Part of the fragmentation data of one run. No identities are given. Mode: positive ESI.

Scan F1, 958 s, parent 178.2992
data = [(170.9494, 12), (163.9100, 12), (163.1354, 23), (149.1198, 45), (134.0963, 100), (133.1741, 12), (121.0886, 20), (107.9325, 13), (91.0611, 11), (55.0222, 11), (51.8934, 12)]

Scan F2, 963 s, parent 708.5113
data = [(708.5128, 13), (663.4907, 10), (663.4567, 100), (662.7958, 9), (633.0827, 9), (607.3942, 41), (551.3317, 31), (495.2685, 38), (494.3009, 13), (486.4476, 9), (439.2036, 13), (383.1428, 27), (375.2075, 10), (327.0796, 53), (315.9136, 10), (199.2254, 11), (135.8416, 8), (107.8842, 8)]

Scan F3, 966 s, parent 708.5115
data = [(708.5148, 14), (663.4563, 100), (607.3948, 43), (551.3315, 60), (548.9041, 15), (495.2682, 87), (458.8174, 17), (439.2057, 15), (383.1414, 21), (327.0799, 80), (327.0658, 23), (259.0089, 12), (250.2772, 17), (225.0182, 15), (212.1537, 15), (129.9090, 14)]

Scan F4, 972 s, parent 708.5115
data = [(708.5167, 25), (663.4578, 100), (626.9661, 10), (607.3949, 38), (558.6328, 10), (554.5754, 9), (551.3327, 31), (541.5062, 10), (495.2690, 76), (464.8880, 8), (443.9836, 8), (439.2060, 26), (392.1962, 8), (383.1432, 34), (368.7846, 9), (349.6674, 8), (327.0804, 46), (311.8734, 7), (300.2438, 9), (245.9862, 8), (155.1706, 8), (149.8840, 8), (83.0693, 9)]

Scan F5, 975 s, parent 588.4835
data = [(588.4853, 100), (567.2717, 39), (349.3121, 39), (288.9442, 50), (256.1944, 47), (185.9633, 35), (168.1908, 49), (165.1084, 43), (143.1406, 36), (128.9918, 39), (119.9498, 45), (113.1230, 34), (111.8669, 39), (74.9917, 31)]

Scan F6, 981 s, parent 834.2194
data = [(814.7011, 29), (445.1200, 44), (444.1678, 25), (429.0891, 51), (400.1197, 24), (371.1017, 71), (359.0283, 47), (355.0703, 100), (351.2438, 32), (299.0617, 34), (285.0099, 62), (229.1617, 25), (225.0428, 42), (151.1859, 19), (148.1088, 21), (148.1041, 29), (148.0987, 30), (148.0936, 53), (148.0886, 65), (148.0834, 84), (148.0780, 96), (148.0728, 52), (148.0675, 37), (148.0627, 25), (148.0473, 28), (144.8679, 19), (142.1494, 19), (103.0964, 18)]

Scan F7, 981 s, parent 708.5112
data = [(708.5164, 12), (663.4568, 100), (607.3945, 46), (551.3315, 62), (495.2686, 98), (439.2065, 15), (429.8855, 5), (401.9211, 4), (383.1421, 12), (327.0797, 24), (268.1611, 5), (191.1958, 4), (184.9178, 5), (173.8077, 4), (158.0617, 4), (148.0438, 4), (143.1044, 4)]

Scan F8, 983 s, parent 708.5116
data = [(665.4636, 100), (609.4017, 27), (608.3986, 12), (553.3387, 30), (552.3345, 20), (497.2752, 39), (496.2721, 30), (495.2668, 9), (494.0007, 6), (384.1456, 13), (329.0854, 8), (328.0835, 22), (327.0798, 18), (276.7185, 6), (250.0757, 7), (213.8755, 5), (148.1034, 6), (148.0985, 6), (148.0935, 14), (148.0885, 15), (148.0835, 25), (148.0782, 25), (148.0731, 15), (148.0682, 15), (148.0634, 7), (116.0843, 5), (109.0815, 5)]

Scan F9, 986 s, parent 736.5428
data = [(736.5469, 100), (663.4569, 44), (507.9760, 29), (474.9490, 36), (461.7220, 34), (432.2525, 29), (413.6817, 28), (391.8901, 31), (387.2224, 30), (300.6833, 31), (292.7539, 30), (269.8401, 28), (263.0857, 28), (188.1071, 26), (102.0488, 31)]

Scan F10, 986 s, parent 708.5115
data = [(708.5153, 13), (663.4570, 100), (663.3896, 2), (607.3943, 35), (551.3315, 34), (495.2686, 45), (439.2056, 11), (383.1428, 14), (327.0797, 25)]

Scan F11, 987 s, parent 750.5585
data = [(693.7675, 9), (663.9776, 9), (423.4714, 8), (315.3389, 9), (280.0410, 7), (226.7494, 8), (200.8627, 8), (183.2316, 9), (164.9863, 7), (148.0959, 12), (148.0902, 20), (148.0849, 24), (148.0791, 29), (148.0733, 20), (148.0680, 10), (148.0625, 10), (148.0570, 8), (144.1282, 6), (109.0725, 5), (107.9349, 5), (106.9458, 5), (101.9098, 5), (97.0726, 5), (88.1120, 100), (87.9353, 4)]

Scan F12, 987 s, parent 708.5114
data = [(665.4603, 100), (664.4573, 9), (609.3978, 30), (608.3948, 9), (553.3354, 30), (552.3323, 13), (497.2726, 33), (496.2695, 28), (495.2659, 5), (441.2101, 6), (440.2076, 5), (439.2031, 3), (385.1476, 7), (384.1447, 7), (383.1411, 4), (329.0841, 6), (328.0817, 17), (327.0784, 10)]

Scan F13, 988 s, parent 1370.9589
data = [(1310.1676, 3), (1238.0764, 3), (1003.2130, 3), (724.1283, 3), (716.0529, 3), (708.5113, 54), (678.2612, 3), (663.4537, 100), (607.3916, 42), (551.3289, 58), (527.2882, 3), (495.2658, 53), (491.9855, 3), (439.2038, 14), (383.1408, 18), (327.0782, 21), (294.8043, 3), (268.1269, 3), (148.0994, 4), (148.0941, 5), (148.0890, 6), (148.0840, 8), (148.0786, 9), (148.0733, 6), (148.0681, 5), (148.0632, 3), (148.0485, 3), (148.0440, 3)]

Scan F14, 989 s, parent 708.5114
data = [(708.5151, 12), (663.4570, 100), (663.3899, 2), (607.3943, 38), (551.3315, 38), (495.2685, 51), (439.2056, 17), (383.1428, 26), (327.0797, 45), (251.0480, 4)]

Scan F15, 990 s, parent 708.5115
data = [(665.4601, 100), (664.4579, 11), (609.3980, 34), (608.3950, 10), (564.7206, 3), (553.3351, 43), (552.3317, 22), (551.3284, 3), (497.2726, 50), (496.2694, 44), (495.2655, 9), (488.7039, 2), (441.2105, 6), (440.2068, 7), (439.2029, 3), (412.3003, 3), (385.1474, 8), (384.1446, 8), (383.1395, 4), (346.1053, 2), (329.0844, 6), (328.0817, 14), (327.0787, 9), (293.3438, 2), (205.0307, 2), (195.8328, 2), (95.9500, 3)]

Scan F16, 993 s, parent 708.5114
data = [(708.5145, 10), (663.4569, 95), (607.3943, 45), (551.3315, 67), (495.2685, 100), (439.2057, 17), (383.1427, 12), (327.0798, 24)]

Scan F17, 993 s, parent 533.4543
data = [(533.4535, 100), (494.1060, 3), (356.4107, 3), (290.9943, 3), (170.8708, 3), (148.1336, 2), (148.1084, 2), (148.0983, 5), (148.0930, 7), (148.0877, 7), (148.0824, 10), (148.0767, 10), (148.0717, 6), (148.0666, 5), (148.0610, 4), (148.0563, 3), (148.0514, 3), (148.0315, 3), (119.9226, 3), (115.1427, 2), (111.9398, 3)]

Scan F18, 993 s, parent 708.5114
data = [(700.7583, 12), (676.5367, 13), (665.4638, 100), (617.3030, 12), (609.3992, 39), (592.2010, 13), (553.3378, 36), (552.3348, 16), (497.2750, 24), (496.2709, 22), (385.2270, 16), (384.1459, 13), (343.8282, 13), (328.0821, 20), (271.0000, 12), (138.8347, 13)]

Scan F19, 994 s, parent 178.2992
data = [(163.1356, 11), (149.1197, 50), (134.0963, 100), (121.0884, 26), (61.9977, 13), (61.8913, 11)]

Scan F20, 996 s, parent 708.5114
data = [(708.5117, 11), (663.4966, 4), (663.4536, 100), (607.3915, 39), (551.3289, 36), (517.4926, 2), (495.2661, 45), (461.6760, 3), (461.4988, 2), (439.2042, 11), (383.1411, 8), (377.4590, 2), (327.0786, 20), (315.8401, 2), (293.7982, 2), (292.9939, 2), (242.1776, 3), (197.0041, 2), (130.8807, 2)]

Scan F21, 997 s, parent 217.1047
data = [(217.1045, 100), (148.0824, 22), (148.0660, 11), (148.0348, 6), (125.0384, 4), (92.0321, 5), (76.0374, 4), (62.9838, 5)]

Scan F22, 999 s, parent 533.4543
data = [(533.4539, 100), (516.3420, 2), (441.5210, 3), (389.9196, 2), (340.3708, 3), (335.1593, 3), (188.0351, 2), (183.8215, 3), (142.1270, 2), (85.9026, 2), (74.0538, 3)]

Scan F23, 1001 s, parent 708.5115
data = [(708.5134, 9), (700.4250, 3), (663.4568, 100), (622.1784, 3), (616.1564, 3), (607.3942, 33), (601.1238, 3), (551.3314, 35), (495.2686, 37), (439.2062, 7), (390.0404, 3), (383.1426, 10), (327.0798, 18), (295.6990, 2), (285.9029, 3), (199.8283, 3), (192.8461, 3), (190.9230, 3), (186.9834, 3), (122.9921, 3), (116.9390, 3), (114.0031, 3)]

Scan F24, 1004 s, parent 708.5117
data = [(708.5173, 10), (663.4567, 100), (607.3939, 28), (551.3315, 40), (546.2980, 4), (495.2684, 57), (439.2057, 11), (416.1589, 4), (390.1916, 5), (383.1425, 12), (327.0795, 25), (318.0276, 4), (269.8958, 4), (251.0478, 4), (197.9096, 4), (83.0734, 4), (81.9534, 4)]

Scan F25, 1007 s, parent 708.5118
data = [(708.5117, 7), (689.4292, 6), (663.4572, 100), (607.3946, 33), (551.3315, 47), (495.2687, 65), (439.2058, 15), (410.1957, 4), (383.1428, 21), (360.9637, 4), (327.0799, 29), (298.9209, 4), (289.8325, 3), (262.2934, 4), (220.7894, 4), (164.8245, 4)]

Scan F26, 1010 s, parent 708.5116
data = [(708.5139, 8), (703.6469, 3), (663.4569, 100), (607.3951, 29), (551.3312, 28), (495.2686, 41), (439.2055, 9), (430.8646, 4), (417.2974, 4), (383.1426, 16), (327.0797, 24), (317.9324, 4), (317.1466, 3), (315.7039, 4), (292.9008, 3), (242.9212, 3), (193.1060, 3), (188.2151, 3), (147.0040, 3), (117.0755, 4), (113.1019, 3)]

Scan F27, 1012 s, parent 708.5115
data = [(708.5096, 13), (663.4567, 100), (660.0253, 7), (607.3947, 53), (601.5316, 6), (557.3663, 7), (551.3316, 59), (506.2754, 7), (495.2684, 72), (464.9436, 7), (439.2050, 16), (383.1432, 27), (383.1265, 6), (327.0797, 25), (180.8286, 6), (162.9174, 6), (131.1127, 6), (112.8882, 6), (87.1204, 6)]

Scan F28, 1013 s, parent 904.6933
data = [(904.6937, 100), (887.6685, 43), (810.0615, 33), (706.7288, 32), (468.9751, 28), (367.2469, 27), (359.9622, 28), (332.2261, 25), (251.9261, 30), (248.8347, 33), (204.9539, 27), (141.1660, 21), (129.1510, 23), (125.0621, 18), (123.9257, 19), (99.0261, 20)]

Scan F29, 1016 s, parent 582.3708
data = [(582.3712, 3), (537.5355, 8), (537.3128, 100), (467.2345, 14), (397.1562, 7), (327.0778, 15), (282.2789, 6), (281.2953, 3)]

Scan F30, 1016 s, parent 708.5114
data = [(708.5142, 13), (663.4568, 100), (607.3942, 39), (560.9619, 4), (551.3314, 36), (509.1904, 3), (495.2684, 60), (439.8380, 3), (439.2055, 11), (383.9800, 4), (383.1423, 16), (371.1308, 3), (347.2796, 4), (327.0797, 23), (286.1070, 3), (284.7509, 3), (271.2081, 3), (148.1190, 3), (148.0997, 5), (148.0949, 7), (148.0898, 10), (148.0848, 11), (148.0794, 14), (148.0742, 9), (148.0692, 8), (148.0644, 5), (122.0210, 3), (86.1235, 3)]

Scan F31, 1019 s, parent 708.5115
data = [(708.5155, 16), (685.8817, 7), (663.4568, 81), (607.3934, 31), (551.3315, 62), (495.2686, 100), (439.2054, 18), (383.1432, 17), (335.1681, 6), (329.2148, 6), (327.0799, 31), (318.1512, 7), (294.7403, 6), (283.1167, 7), (227.2838, 6), (221.9351, 6), (136.9630, 5), (111.8395, 6), (95.8714, 5)]

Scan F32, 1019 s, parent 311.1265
data = [(311.1248, 100), (217.1827, 76), (215.8617, 69), (166.8213, 75), (161.9490, 64), (142.9384, 72), (100.0366, 62), (66.9358, 55)]

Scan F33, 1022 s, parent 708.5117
data = [(708.5154, 14), (663.4572, 100), (607.3945, 31), (551.3315, 43), (495.2687, 50), (439.2048, 11), (433.8012, 4), (383.1425, 12), (366.7018, 5), (339.8123, 5), (327.0798, 21), (325.1178, 4), (309.2699, 5), (167.9810, 4), (100.1053, 4), (96.8705, 4), (90.9907, 4), (84.1173, 4)]

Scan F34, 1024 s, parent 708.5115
data = [(708.5126, 11), (663.4570, 100), (607.3945, 40), (551.3316, 37), (495.2684, 47), (492.3513, 6), (462.2625, 5), (439.2050, 12), (383.1424, 16), (327.0797, 23), (200.8115, 5), (190.7885, 5), (126.0127, 5), (115.0159, 5), (97.0140, 4), (87.0950, 4), (82.0568, 5)]

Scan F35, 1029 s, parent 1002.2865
data = [(956.9686, 32), (898.6207, 31), (850.6073, 39), (746.8730, 31), (505.1028, 32), (431.0861, 85), (430.0899, 34), (429.0894, 48), (373.0988, 65), (372.1017, 50), (371.1016, 70), (361.0258, 55), (359.0286, 42), (357.0672, 91), (356.0704, 77), (355.0704, 98), (301.0590, 58), (300.0619, 29), (299.0620, 56), (287.0067, 32), (285.0092, 46), (225.0431, 44), (148.0937, 55), (148.0888, 57), (148.0834, 100), (148.0776, 97), (148.0726, 49), (148.0671, 43)]

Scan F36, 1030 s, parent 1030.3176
data = [(875.7411, 33), (697.7188, 33), (685.4926, 29), (652.9829, 30), (617.8649, 31), (433.3625, 34), (403.4397, 32), (358.0630, 34), (286.8466, 30), (276.2949, 29), (274.8484, 28), (263.9306, 27), (245.8896, 27), (206.1901, 29), (197.8068, 27), (191.8361, 22), (148.0999, 28), (148.0947, 43), (148.0899, 73), (148.0845, 84), (148.0789, 100), (148.0738, 60), (148.0681, 62), (148.0631, 35), (127.8775, 20), (125.9945, 19), (125.8293, 25), (111.8499, 18)]

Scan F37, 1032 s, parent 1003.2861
data = [(967.8849, 32), (927.9425, 29), (620.6144, 29), (459.1834, 31), (432.0895, 39), (415.1487, 28), (406.1271, 29), (377.7343, 29), (358.2021, 27), (357.0675, 32), (355.0706, 34), (340.2786, 29), (313.8638, 27), (295.8177, 25), (292.1447, 28), (285.0096, 32), (241.1630, 26), (218.2416, 27), (179.1805, 26), (148.1133, 26), (148.0986, 27), (148.0930, 56), (148.0882, 57), (148.0828, 95), (148.0774, 100), (148.0722, 82), (148.0670, 57), (148.0622, 36)]

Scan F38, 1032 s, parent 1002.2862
data = [(851.0703, 23), (447.1192, 27), (431.0858, 35), (430.0883, 40), (429.0885, 32), (411.4142, 22), (398.6516, 23), (374.0988, 22), (373.0998, 54), (373.0821, 22), (372.1028, 24), (371.1016, 53), (361.0259, 33), (359.0282, 75), (357.0687, 70), (356.0710, 52), (355.0699, 66), (334.0869, 18), (301.0587, 53), (300.0613, 27), (299.0617, 100), (286.0101, 24), (285.0099, 52), (269.1753, 21), (225.1663, 20), (211.0782, 18), (199.2514, 18), (167.0552, 19)]

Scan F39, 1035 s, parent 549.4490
data = [(549.4487, 100), (540.3532, 3), (518.7794, 4), (411.9415, 4), (408.3111, 3), (355.0286, 3), (317.3624, 4), (183.8195, 3)]

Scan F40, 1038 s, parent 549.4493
data = [(549.4489, 100), (547.2274, 4), (486.2109, 3), (459.1139, 3), (350.9160, 3), (349.2826, 3), (265.0058, 3), (263.9882, 3), (245.0715, 3), (200.9483, 3), (169.9158, 3), (155.1295, 3), (150.0718, 3), (148.1068, 3), (148.1012, 4), (148.0959, 6), (148.0905, 7), (148.0851, 11), (148.0794, 13), (148.0737, 9), (148.0684, 8), (148.0634, 6), (148.0581, 3), (148.0481, 4), (140.1398, 3), (107.0456, 3), (86.8851, 3), (72.9743, 3)]

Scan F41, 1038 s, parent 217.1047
data = [(217.1046, 100), (148.0779, 22), (148.0672, 13), (148.0521, 6), (121.9263, 5), (71.0290, 5), (70.0316, 5), (69.9376, 5), (54.0844, 4)]

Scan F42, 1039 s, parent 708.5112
data = [(708.5142, 13), (663.4567, 100), (607.3940, 52), (551.3313, 42), (495.2684, 55), (439.2053, 14), (397.2160, 5), (383.1426, 13), (358.9259, 5), (327.0794, 23), (280.1535, 5), (227.2015, 6), (184.1169, 4), (153.9776, 5)]

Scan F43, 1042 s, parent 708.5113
data = [(708.5131, 11), (663.4567, 100), (638.0478, 5), (607.3941, 39), (551.3317, 56), (505.4947, 6), (495.2682, 73), (439.2045, 11), (426.9445, 6), (383.1429, 16), (327.0801, 22), (262.8716, 5), (132.9567, 6), (117.0816, 5), (98.9272, 6)]

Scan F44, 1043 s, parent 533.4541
data = [(533.4539, 100), (384.8804, 6), (323.8209, 6), (316.3853, 5), (301.3355, 5), (194.2421, 5), (140.9107, 5)]

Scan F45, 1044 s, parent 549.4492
data = [(549.4489, 100), (432.4264, 3), (393.2533, 4), (386.7118, 4), (379.8412, 3), (338.7722, 3), (321.3763, 3), (256.7956, 3), (245.2001, 4), (234.2942, 3), (227.7991, 4), (165.2116, 3), (113.1423, 3), (93.1215, 3), (89.9376, 3)]

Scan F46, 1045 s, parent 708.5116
data = [(708.5155, 8), (663.4572, 100), (607.3947, 36), (551.3313, 29), (495.2686, 42), (439.2057, 8), (383.1420, 12), (332.0378, 4), (327.0797, 23), (180.9999, 4), (115.9581, 4)]

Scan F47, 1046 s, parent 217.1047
data = [(217.1046, 100), (175.0521, 6), (148.0802, 23), (90.0180, 5), (68.0592, 5)]

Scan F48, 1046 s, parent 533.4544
data = [(533.4542, 100), (506.4256, 6), (384.4012, 5), (261.2865, 5), (228.2091, 6), (140.0720, 6), (116.0320, 5), (85.9189, 5)]

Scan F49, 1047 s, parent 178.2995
data = [(163.1354, 19), (149.1198, 56), (134.0963, 100), (121.0884, 18), (118.8584, 13), (83.0645, 12), (73.9443, 11)]

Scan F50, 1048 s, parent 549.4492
data = [(549.4487, 100), (271.7509, 4), (255.1580, 4), (241.2922, 4), (233.0999, 4), (224.7635, 3), (187.7878, 4), (179.1470, 4), (151.9539, 4), (148.1133, 4), (148.1083, 4), (148.1033, 5), (148.0980, 6), (148.0931, 11), (148.0879, 12), (148.0825, 17), (148.0768, 15), (148.0718, 9), (148.0662, 8), (148.0609, 6), (148.0561, 4), (148.0415, 4), (139.8486, 4), (138.8277, 4), (124.1460, 4), (97.0861, 4), (74.0916, 5)]

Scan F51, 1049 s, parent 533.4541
data = [(533.4539, 100), (517.6991, 5), (495.2557, 5), (456.7805, 5), (440.1794, 5), (432.7837, 5), (380.1222, 5), (273.2765, 5), (225.2140, 5), (225.0110, 6), (221.8143, 5), (212.8230, 5), (167.9279, 5), (163.8228, 5), (148.8456, 5), (148.0994, 7), (148.0941, 12), (148.0888, 13), (148.0831, 21), (148.0773, 19), (148.0720, 13), (148.0666, 9), (148.0611, 6), (148.0511, 6), (123.0676, 4), (86.9401, 5), (80.0792, 5)]

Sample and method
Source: Escherichia coli
MS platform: Orbitrap Fusion Lumos
Preparation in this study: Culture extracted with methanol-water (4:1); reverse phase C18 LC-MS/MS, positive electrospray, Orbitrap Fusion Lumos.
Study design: Escherichia coli BL21(DE3) expressing a Bifidobacterium bile salt hydrolase is grown overnight with bile acids. Two sets were tested: unconjugated cholic and deoxycholic acid (CD) and conjugated taurocholic and glycocholic acid (TG). Untreated cultures and medium-only controls are included.
Genotype: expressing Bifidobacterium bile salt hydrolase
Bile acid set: unconjugated (CD)
Treatment: untreated
Strain: BL21(DE3)
Method: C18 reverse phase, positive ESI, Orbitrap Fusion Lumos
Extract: methanol-water (4:1)
Material: bacterial culture
Study: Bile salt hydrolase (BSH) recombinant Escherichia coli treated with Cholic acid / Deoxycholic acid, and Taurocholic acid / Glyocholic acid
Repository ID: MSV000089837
